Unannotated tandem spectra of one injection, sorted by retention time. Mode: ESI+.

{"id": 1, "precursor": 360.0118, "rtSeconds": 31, "mz": [226.9435,316.0337,321.1340,323.1198,325.2799,333.1552,333.2000,337.0044,337.1035,338.1141,341.0015,341.2561,349.1772,351.0237,353.0094,355.2794,357.2564,360.0064], "intensity": [34,18,22,18,26,22,19,19,39,20,28,41,21,21,22,100,18,33]}

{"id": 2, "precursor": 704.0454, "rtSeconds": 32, "mz": [149.0087,290.1975,305.8873,308.9790,363.9705,392.0627,403.1605,412.0281,423.4516,520.3444,550.9971,565.4531,644.0139,645.0142,646.0217,681.9792], "intensity": [3,3,4,5,7,3,4,4,3,3,3,3,100,14,7,4]}

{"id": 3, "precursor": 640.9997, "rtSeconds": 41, "mz": [149.0278,186.9516,203.0569,277.0782,339.0159,399.8682,424.8355,424.9100,490.8203,520.0101,521.4708,531.0273,539.9083,542.5078,562.9896,602.0286,615.9418,641.0019], "intensity": [19,22,15,18,14,17,18,16,16,16,19,23,14,16,16,25,15,100]}

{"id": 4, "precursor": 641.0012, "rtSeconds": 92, "mz": [215.0162,245.9241,264.0662,291.0753,311.9521,332.8544,387.9375,396.0028,433.4452,490.3612,497.2152,500.1570,502.8163,562.0085,566.9420,580.9850,589.2426,637.9808], "intensity": [72,83,83,56,53,58,94,64,61,69,72,64,67,100,75,69,69,67]}

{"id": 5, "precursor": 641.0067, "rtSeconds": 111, "mz": [257.0114,291.9984,315.0248,435.9732,446.9429,462.9835,475.0692,525.9787,540.9868,542.0024,564.9009,583.2097,602.0194,603.0264], "intensity": [50,61,35,39,48,57,41,41,63,37,50,37,100,35]}

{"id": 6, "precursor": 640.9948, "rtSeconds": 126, "mz": [243.9388,256.0112,300.9120,305.9936,322.9121,326.2420,330.9848,359.1833,367.4412,391.0716,412.9701,440.7716,494.0258,543.0020,547.6390,582.0087,637.9630,640.9985], "intensity": [21,23,32,28,22,22,30,31,28,25,25,20,30,22,23,29,24,100]}

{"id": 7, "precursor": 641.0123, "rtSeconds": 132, "mz": [182.9348,212.9126,248.0073,266.9819,275.0375,341.1762,367.2554,374.9757,430.0406,456.3878,459.0142,475.0397,485.7156,512.0042,526.0104,526.3907,541.9991,641.0034], "intensity": [34,30,42,41,52,33,38,36,30,31,36,47,39,30,33,33,30,100]}

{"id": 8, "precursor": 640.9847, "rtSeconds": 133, "mz": [186.9673,215.0220,278.1463,280.9832,290.9899,293.8849,345.1452,356.8445,358.8994,370.9132,372.9539,423.9524,443.9656,474.0096,492.8814,507.5275,602.0261,640.9933], "intensity": [40,42,76,42,45,47,49,53,47,42,45,47,45,42,42,47,100,55]}

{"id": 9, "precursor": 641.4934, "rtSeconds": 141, "mz": [230.9546,235.9404,247.9258,258.9799,324.0499,407.4448,461.9387,464.1042,468.9783,486.4900,488.0273,495.9985,502.0434,534.0006,539.0137,582.0164,602.0206,622.0295], "intensity": [57,67,45,37,57,55,43,51,61,57,47,43,71,37,39,37,100,41]}

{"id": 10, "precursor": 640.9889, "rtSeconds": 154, "mz": [166.0090,189.0123,191.0610,244.9269,253.9421,271.9995,351.0120,386.4145,398.9907,404.9482,433.0258,469.4101,513.5068,520.6432,520.9951,535.5656,549.2593,583.1224], "intensity": [74,68,68,71,79,65,91,62,76,65,68,76,100,65,71,65,65,62]}

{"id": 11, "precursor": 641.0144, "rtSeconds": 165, "mz": [165.0222,262.9833,343.0410,351.2038,351.9603,353.9485,373.9747,387.9707,395.4848,423.4406,507.1411,526.0288,529.9864,531.0465,537.0909,541.9962,589.0019,602.0269], "intensity": [33,43,33,29,37,29,33,37,36,41,38,43,29,29,41,30,34,100]}

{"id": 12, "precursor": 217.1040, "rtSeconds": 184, "mz": [104.0111,113.9646,120.9666,139.0788,141.0287,141.0759,146.9949,158.9254,162.0544,170.9974,182.0383,193.0054,196.1146,211.0132,212.0141,214.0398,215.0919,217.1057], "intensity": [8,5,8,7,7,12,6,7,9,12,12,8,6,8,7,8,7,100]}

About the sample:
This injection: blank or medium control
